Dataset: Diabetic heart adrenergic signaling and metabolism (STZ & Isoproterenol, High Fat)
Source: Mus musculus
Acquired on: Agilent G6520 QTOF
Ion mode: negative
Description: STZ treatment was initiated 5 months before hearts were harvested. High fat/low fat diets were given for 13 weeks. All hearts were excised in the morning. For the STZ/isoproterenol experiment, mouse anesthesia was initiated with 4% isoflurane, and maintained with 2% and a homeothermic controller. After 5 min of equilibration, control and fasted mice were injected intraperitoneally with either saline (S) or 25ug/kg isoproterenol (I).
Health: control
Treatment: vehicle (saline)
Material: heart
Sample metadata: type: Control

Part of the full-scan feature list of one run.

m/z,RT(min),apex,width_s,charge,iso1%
494.303,1.91,2.5e3,15,-,-
483.235,1.91,2.3e3,14,1,46
657.541,1.91,2.1e3,12,1,50
324.278,1.91,1.5e3,12,-,-
603.941,1.91,1.4e3,35,-,-
564.520,1.91,1.3e3,15,-,-
683.556,1.91,1.3e3,11,-,-
717.525,1.91,1.3e3,13,-,-
278.114,1.91,1.2e3,17,-,-
545.288,1.91,1.1e3,18,-,-
357.917,1.91,1.0e3,16,-,-
495.299,1.91,1.0e3,10,-,-
475.208,1.91,9.6e2,8,-,-
319.125,1.91,8.9e2,14,-,-
705.968,1.91,8.1e2,12,-,-
441.258,1.92,3.3e3,16,-,-
528.287,1.92,2.6e3,21,-,-
541.339,1.92,2.4e3,16,-,-
152.989,1.92,1.9e3,17,-,-
421.241,1.92,1.7e3,7,-,-
285.091,1.92,1.6e3,8,-,-
434.232,1.92,1.6e3,21,-,-
358.231,1.92,1.4e3,8,-,-
574.296,1.92,1.2e3,20,-,-
60.014,1.92,1.1e3,17,-,-
591.303,1.92,1.1e3,31,-,-
789.528,1.92,8.5e2,8,-,-
573.295,1.92,8.1e2,15,-,-
793.530,1.94,4.4e3,18,-,-
504.291,1.94,3.2e3,21,-,-
599.215,1.94,2.7e3,14,-,-
539.336,1.94,2.7e3,11,-,-
432.964,1.94,2.4e3,13,-,-
341.207,1.94,2.4e3,8,-,-
418.269,1.94,2.4e3,13,-,-
508.241,1.94,2.4e3,17,-,-
295.240,1.94,2.4e3,8,-,-
298.263,1.94,2.2e3,13,-,-
352.308,1.94,2.2e3,14,-,-
395.235,1.94,1.7e3,15,-,-
